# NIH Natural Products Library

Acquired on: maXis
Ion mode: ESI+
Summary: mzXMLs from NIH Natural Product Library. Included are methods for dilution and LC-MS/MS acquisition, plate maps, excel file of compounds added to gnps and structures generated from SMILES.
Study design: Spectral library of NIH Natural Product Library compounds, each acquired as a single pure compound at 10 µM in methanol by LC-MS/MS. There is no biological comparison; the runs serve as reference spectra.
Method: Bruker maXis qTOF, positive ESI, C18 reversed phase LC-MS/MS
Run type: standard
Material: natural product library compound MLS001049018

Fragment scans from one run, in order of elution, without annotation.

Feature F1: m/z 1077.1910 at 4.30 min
#m/z;Intensity [%]
1059.927;29.4
997.648;36.1
844.589;31.9
808.634;28.6
763.353;36.1
735.988;38.6
638.195;27.7
552.285;43.7
551.283;66.4
550.286;100.0
548.284;28.6
457.953;36.1
435.010;30.2
432.118;29.4
383.055;45.4
343.184;29.4
317.030;34.4
238.096;31.1
177.070;37.8
159.082;42.8
157.082;37.8
134.999;49.6

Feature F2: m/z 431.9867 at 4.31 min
#m/z;Intensity [%]
299.081;22.2
298.069;42.1
297.688;24.6
282.151;22.2
271.956;23.4
268.169;28.1
256.104;18.7
242.031;22.8
239.102;24.6
238.095;100.0
213.097;77.8
212.882;21.1
209.035;35.1
206.999;24.0
197.092;32.2
178.995;22.2
175.094;26.9
171.117;21.6
162.060;31.6
161.060;28.1
145.940;20.5
132.977;26.3

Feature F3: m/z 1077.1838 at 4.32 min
#m/z;Intensity [%]
922.157;16.1
796.383;19.6
778.072;19.6
745.962;18.8
723.306;17.4
681.684;15.2
645.709;15.6
552.267;16.5
551.280;30.8
550.276;100.0
542.753;16.1
528.698;19.6
442.946;16.5
429.095;15.2
412.786;25.0
409.401;20.1
358.949;19.2
347.251;15.6
226.950;15.2
157.083;42.8
154.091;21.4
145.049;18.3

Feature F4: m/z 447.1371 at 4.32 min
#m/z;Intensity [%]
445.269;77.4
445.026;58.5
439.989;37.7
427.517;60.4
378.995;81.1
370.159;45.3
346.958;88.7
329.034;54.7
322.200;28.3
280.136;77.4
273.122;79.2
253.227;54.7
247.931;83.0
224.066;79.2
213.999;84.9
193.840;58.5
159.044;62.3
135.078;100.0
121.065;73.6
116.901;45.3
105.909;9.4

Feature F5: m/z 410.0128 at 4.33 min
#m/z;Intensity [%]
233.074;8.1
191.118;7.0
162.063;12.9
161.061;100.0
160.076;3.3
148.076;4.2
134.070;3.0
133.066;42.1
118.043;9.4

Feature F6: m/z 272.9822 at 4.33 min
#m/z;Intensity [%]
231.070;8.4
229.051;6.9
217.090;7.1
216.950;6.3
207.063;6.2
181.060;6.6
157.065;6.2
154.021;25.3
153.019;100.0
152.971;5.5
151.038;11.3
151.021;6.6
149.049;6.2
148.041;6.6
147.045;50.5
131.008;5.6
124.872;6.6
123.045;8.0
121.870;7.7
119.049;25.6
97.026;5.7
96.054;6.9

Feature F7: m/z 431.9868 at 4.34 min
#m/z;Intensity [%]
399.216;18.8
299.067;16.3
298.059;37.1
295.095;18.3
252.082;17.8
239.100;25.2
239.077;22.8
238.096;54.9
231.122;18.3
214.118;20.3
214.010;21.3
213.100;100.0
211.940;21.8
197.089;17.8
189.098;28.7
173.130;20.3
161.056;26.2
126.991;20.8
121.087;22.8
121.070;21.8
112.046;19.3
107.968;24.3

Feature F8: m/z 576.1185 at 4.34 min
#m/z;Intensity [%]
573.701;28.3
558.289;24.6
364.826;23.0
305.122;26.2
291.168;32.1
278.148;26.7
277.134;46.5
251.124;26.7
224.127;24.1
223.149;24.1
223.121;100.0
222.116;22.5
221.107;44.9
220.836;30.5
206.081;25.1
192.096;24.1
191.068;26.2
173.060;25.7
161.056;27.3
154.960;23.5
143.074;25.7
119.085;23.5

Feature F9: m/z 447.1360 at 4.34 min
#m/z;Intensity [%]
389.278;86.0
380.372;100.0
373.118;76.0
367.190;42.0
365.153;83.9
342.871;100.0
324.964;58.0
310.165;66.0
273.060;64.0
240.118;74.0
231.894;62.0
227.911;82.0
224.901;68.0
223.875;82.0
186.803;88.0
161.059;88.0
136.928;50.0
135.078;76.0

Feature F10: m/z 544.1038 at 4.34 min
#m/z;Intensity [%]
498.065;41.4
485.381;45.5
455.929;47.5
342.237;45.5
336.831;62.6
327.155;40.4
326.155;58.6
326.133;40.4
317.196;46.5
278.852;56.5
277.031;44.4
245.103;42.4
239.074;50.5
234.130;41.4
224.856;41.4
213.102;49.5
208.144;43.4
201.106;45.5
174.127;100.0
172.111;52.5
160.079;47.5
153.016;40.4

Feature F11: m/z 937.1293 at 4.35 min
#m/z;Intensity [%]
807.831;28.7
770.751;35.7
708.174;31.8
590.014;34.1
576.890;27.9
550.269;27.9
531.196;29.5
530.308;42.6
529.293;55.8
528.298;100.0
521.670;33.3
516.008;31.8
482.076;31.8
436.161;31.0
432.135;32.6
411.248;32.6
381.938;51.2
326.894;32.6
311.158;35.7
310.133;31.0
231.116;31.0
174.128;45.0

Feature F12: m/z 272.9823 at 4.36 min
#m/z;Intensity [%]
198.066;4.7
189.884;4.6
189.061;6.4
171.045;4.8
161.058;7.0
159.087;4.6
154.021;13.9
153.019;100.0
152.838;6.3
149.051;4.4
147.045;42.2
146.889;4.4
138.102;4.7
137.040;4.3
133.066;9.1
124.055;4.6
123.048;5.5
119.050;25.3
117.999;4.5
111.003;4.6
107.050;7.1
95.047;4.5

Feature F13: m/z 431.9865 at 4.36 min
#m/z;Intensity [%]
411.021;13.2
304.127;13.2
300.056;13.2
298.052;11.8
290.049;14.5
273.076;11.8
240.093;10.9
239.096;43.8
238.097;91.5
231.109;14.5
214.102;12.5
213.100;100.0
198.092;12.5
197.093;12.8
191.126;10.9
190.082;11.2
175.079;13.5
175.031;10.5
164.928;14.5
161.020;14.1
156.955;12.2
133.059;12.2

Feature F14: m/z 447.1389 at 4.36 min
#m/z;Intensity [%]
386.976;75.0
363.329;35.0
363.276;33.3
329.013;65.0
321.943;91.7
316.212;46.7
267.878;71.7
248.175;56.7
242.955;48.3
239.148;75.0
233.077;58.3
232.088;41.7
229.063;43.3
166.897;40.0
161.061;51.7
143.088;58.3
135.048;8.3
121.073;100.0

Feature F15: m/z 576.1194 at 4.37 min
#m/z;Intensity [%]
574.330;44.4
573.335;58.9
544.312;42.2
516.121;38.9
462.774;55.6
437.488;42.2
419.192;52.2
409.944;41.1
385.325;53.3
316.950;38.9
306.959;48.9
305.124;100.0
279.101;53.3
277.140;50.0
261.139;44.4
233.077;50.0
223.129;68.9
221.116;38.9
208.072;38.9
181.100;41.1
161.063;52.2
121.067;37.8

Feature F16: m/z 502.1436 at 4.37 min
#m/z;Intensity [%]
478.077;36.4
358.237;36.4
347.058;52.1
316.867;34.7
316.209;42.1
291.223;32.2
290.222;93.4
267.029;32.2
243.060;38.0
218.112;33.1
213.100;100.0
213.058;43.0
191.162;41.3
188.147;31.4
188.125;37.2
187.116;31.4
174.122;41.3
170.097;35.5
168.890;36.4
155.072;44.6
144.081;42.1
143.083;37.2

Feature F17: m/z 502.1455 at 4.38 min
#m/z;Intensity [%]
365.917;14.4
356.036;13.0
347.971;14.4
316.200;47.6
312.193;14.9
290.223;34.6
234.122;14.4
214.106;22.8
213.101;100.0
191.154;29.6
174.129;30.7
171.098;12.7
170.096;59.4
158.098;28.2
155.076;14.9
145.088;12.7
144.081;37.2
143.083;14.4
133.036;13.5
131.001;13.0
119.054;13.8
98.984;15.2

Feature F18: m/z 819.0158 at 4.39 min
#m/z;Intensity [%]
795.994;29.1
672.966;26.1
533.091;29.1
511.901;28.4
485.126;32.1
472.120;29.9
466.109;27.6
461.879;28.4
433.214;25.4
410.151;97.8
406.891;29.9
370.821;40.3
365.129;29.1
276.070;25.4
250.123;26.1
233.080;26.9
163.066;34.3
162.069;32.8
161.062;100.0
145.909;32.1
144.063;30.6
133.063;32.8

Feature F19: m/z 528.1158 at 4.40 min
#m/z;Intensity [%]
401.204;9.1
400.200;28.4
322.152;6.2
311.159;16.6
310.155;100.0
295.130;7.3
283.159;10.3
282.160;50.4
275.154;9.1
256.108;10.2
240.114;6.8
239.081;6.6
234.127;28.3
211.084;10.8
191.154;7.8
186.111;7.9
185.108;57.0
175.130;13.7
174.128;98.2
172.113;8.0
145.087;10.4
144.080;47.8

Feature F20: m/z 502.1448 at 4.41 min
#m/z;Intensity [%]
317.209;17.0
316.201;21.7
290.221;32.8
284.179;28.8
253.997;14.2
214.107;31.0
213.102;100.0
203.220;13.6
198.089;13.9
191.153;33.1
185.081;16.1
183.826;14.9
174.131;31.6
174.079;13.6
170.098;62.8
169.934;18.6
161.051;13.6
158.097;30.6
145.004;13.6
144.080;14.9
143.069;14.9
112.082;13.6

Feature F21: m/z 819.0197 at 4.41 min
#m/z;Intensity [%]
699.835;5.1
552.037;5.3
413.146;6.2
411.857;7.8
411.150;9.9
410.152;36.1
409.187;5.4
363.151;6.1
341.133;5.2
315.699;5.4
277.079;5.3
276.079;5.4
250.103;5.6
233.076;7.6
214.103;5.2
192.123;5.3
191.118;36.2
162.063;14.2
161.060;100.0
135.919;5.3
133.061;5.2
117.889;5.9

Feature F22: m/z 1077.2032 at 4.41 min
#m/z;Intensity [%]
1029.104;17.7
868.019;22.5
693.835;17.7
576.091;18.7
552.291;18.7
551.288;49.3
550.365;21.1
550.274;100.0
550.019;18.7
518.121;19.1
456.106;23.0
454.102;15.8
448.095;20.1
436.032;22.0
432.137;27.8
430.241;16.7
291.862;15.8
233.065;22.0
231.109;21.5
213.096;27.3
172.105;18.7
154.103;18.2

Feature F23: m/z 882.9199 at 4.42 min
#m/z;Intensity [%]
474.062;62.4
473.078;33.5
472.074;75.2
432.141;33.5
416.088;34.0
415.097;36.1
413.099;34.5
361.226;25.8
338.003;86.6
334.399;27.3
315.001;27.3
314.019;67.0
312.023;90.7
297.053;26.3
296.047;38.7
280.029;43.3
279.037;39.7
278.032;100.0
240.016;24.7
238.093;25.3
162.063;39.7
161.057;43.8

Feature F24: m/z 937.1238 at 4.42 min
#m/z;Intensity [%]
786.890;10.3
658.368;10.5
633.307;9.6
605.046;9.1
570.929;10.3
567.098;8.9
531.308;16.4
530.303;16.4
529.353;9.8
529.297;50.2
528.295;100.0
527.765;9.6
452.115;9.8
449.099;10.7
432.141;10.3
400.215;11.0
375.200;9.3
311.171;10.5
252.110;9.3
226.968;14.7
213.120;10.5
174.133;18.5

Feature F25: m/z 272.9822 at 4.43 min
#m/z;Intensity [%]
154.021;6.3
153.018;100.0
152.060;3.5
147.044;22.3
120.051;3.8
119.050;13.7
97.029;5.1

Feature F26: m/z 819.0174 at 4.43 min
#m/z;Intensity [%]
546.063;11.3
454.107;12.6
432.140;10.4
423.899;11.3
412.152;14.0
411.157;30.6
410.149;72.8
410.081;9.2
365.091;11.9
276.076;9.7
250.104;12.4
234.076;9.5
233.081;10.6
213.099;9.2
191.122;17.6
162.061;18.5
161.060;100.0
160.075;11.7
148.083;10.4
133.066;11.3
130.960;9.5
103.051;9.5

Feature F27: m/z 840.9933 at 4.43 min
#m/z;Intensity [%]
675.018;24.3
582.044;20.2
489.119;16.5
454.116;16.1
449.825;15.6
433.138;39.5
432.131;45.4
390.271;20.2
370.450;18.3
353.267;19.7
345.085;15.6
336.911;23.9
334.046;16.5
300.931;16.1
298.051;22.5
294.947;18.3
261.145;19.3
239.108;16.5
238.090;25.2
214.102;16.5
213.099;100.0
169.932;22.9

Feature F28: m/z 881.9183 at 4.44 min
#m/z;Intensity [%]
487.065;35.8
475.069;38.7
474.070;59.1
473.081;78.8
472.075;100.0
466.128;35.0
448.656;35.0
432.130;48.9
370.676;35.0
342.012;33.6
340.010;34.3
337.986;35.0
314.028;33.6
312.020;72.3
298.041;48.2
296.043;34.3
280.035;59.9
278.037;75.2
239.828;32.1
238.087;37.2
213.103;32.1
161.059;47.4

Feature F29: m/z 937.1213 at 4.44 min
#m/z;Intensity [%]
746.064;26.2
744.901;19.6
663.162;19.6
559.978;23.5
550.261;21.8
530.283;35.7
529.293;34.6
528.293;100.0
518.030;19.0
471.079;21.8
454.121;40.8
433.127;26.8
410.170;19.0
400.215;20.7
338.169;25.1
311.154;19.6
310.161;22.4
289.792;27.4
265.953;29.1
213.097;26.8
174.125;36.9
159.112;25.7

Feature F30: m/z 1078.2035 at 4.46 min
#m/z;Intensity [%]
942.814;5.2
935.701;4.1
800.651;5.7
787.661;4.5
614.773;4.1
594.721;4.3
591.304;10.2
588.148;5.5
564.740;4.9
553.502;4.1
552.268;11.7
551.284;25.3
550.277;100.0
517.093;6.2
506.105;6.0
479.169;5.0
454.106;6.3
350.899;5.0
337.156;4.7
233.947;6.1
189.144;4.4
135.011;4.5
